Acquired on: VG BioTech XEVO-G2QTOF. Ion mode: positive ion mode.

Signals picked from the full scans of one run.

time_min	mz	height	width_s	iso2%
5.44	1023.548	9.1e2	2	-
5.44	1462.079	7.0e2	1	-
5.44	534.225	5.9e2	3	-
5.44	738.326	5.6e2	1	-
5.44	502.327	5.5e2	3	-
5.44	1023.521	1.1e3	2	-
5.44	1042.544	9.8e2	4	-
5.44	549.204	6.6e2	2	-
5.44	1193.957	5.8e2	4	-
5.44	283.207	5.5e2	2	-
5.44	784.415	5.4e2	1	-
5.45	1167.411	7.3e2	1	-
5.45	95.085	7.2e2	6	-
5.45	533.223	1.8e3	5	-
5.45	1152.978	1.0e3	5	-
5.45	1162.482	8.4e2	5	-
5.45	1206.481	6.0e2	2	-
5.45	124.083	8.2e2	9	-
5.45	435.249	8.2e2	1	-
5.45	1167.435	1.4e3	2	-
5.45	1124.502	1.3e3	4	-
5.45	1205.440	9.8e2	1	-
5.45	1041.562	9.6e2	1	-
5.45	413.214	6.3e2	1	-
5.45	1068.500	5.6e2	2	-
5.45	1071.495	1.1e3	5	-
5.45	769.380	6.8e2	1	-
5.45	1124.479	6.6e2	3	-
5.45	1169.457	5.6e2	2	-
5.46	1453.081	8.8e2	5	-
5.46	1071.518	8.0e2	2	-
5.46	432.225	7.2e2	2	-
5.46	1493.085	7.1e2	1	-
5.46	749.365	7.0e2	1	-
5.46	1153.451	6.2e2	1	-
5.46	283.171	5.9e2	2	-
5.46	1153.981	5.5e2	3	-
5.46	1041.541	1.1e3	3	-
5.46	1042.559	6.0e2	1	-
5.46	1087.485	1.7e3	10	-
5.46	1193.457	1.2e3	3	-
5.46	738.329	6.7e2	1	-
5.46	1288.662	1.8e3	1	-
5.46	1453.584	9.4e2	4	-
5.46	1006.524	8.0e2	3	-
5.47	1152.468	1.2e3	4	-
5.47	1023.536	1.1e3	1	-
5.47	1161.980	9.0e2	5	-
5.47	529.181	7.1e2	1	-
5.47	1201.963	1.5e3	2	16
5.47	1153.495	7.0e2	1	-
5.47	1186.437	6.1e2	1	-
5.47	201.162	5.5e2	4	-
5.47	1492.561	5.4e2	4	-
5.47	1463.095	5.8e2	3	-
5.47	987.485	5.5e2	1	-
5.47	1192.452	1.1e3	3	-
5.47	1493.546	8.3e2	1	-
5.47	987.512	6.4e2	3	-
5.47	1494.072	5.8e2	2	-
5.47	1183.950	6.3e2	3	-
5.48	1005.521	1.3e3	8	-
5.48	281.153	9.1e2	3	-
5.48	398.134	7.3e2	2	-
5.48	1452.579	6.4e2	7	-
5.48	935.412	6.3e2	2	-
5.48	1041.528	1.0e3	2	-
5.48	917.395	5.9e2	2	-
5.48	1452.600	5.8e2	2	-
5.48	107.085	9.7e2	12	-
5.48	1493.065	8.3e2	5	-
5.48	567.214	7.1e2	4	-
5.48	1206.458	6.2e2	3	-
5.48	413.207	5.7e2	3	-
5.48	1167.441	1.3e3	2	-
5.48	405.277	8.2e2	1	-
5.48	1024.536	7.5e2	4	-
5.48	1461.593	6.6e2	2	-
5.48	1201.984	6.3e2	1	-
5.48	1162.466	6.1e2	1	-
5.48	533.228	7.3e2	1	-
5.48	1192.951	1.4e3	7	-
5.48	1068.470	1.0e3	1	-
5.48	443.325	6.4e2	1	-
5.49	1161.479	9.3e2	1	-
5.49	1152.965	9.0e2	3	-
5.49	469.243	6.4e2	1	-
5.49	1201.949	1.6e3	1	-
5.49	407.289	9.1e2	3	-
5.49	549.201	5.8e2	1	-
5.49	425.310	8.8e2	1	-
5.49	1287.625	8.4e2	1	-
5.49	1006.527	7.4e2	2	-
5.49	1031.499	7.0e2	1	-
5.49	1493.085	6.5e2	3	-
5.49	1106.523	1.1e3	1	-
5.49	529.182	7.8e2	1	-
5.49	451.249	6.9e2	1	-
5.50	1124.511	1.2e3	3	-
5.50	766.357	8.9e2	1	-
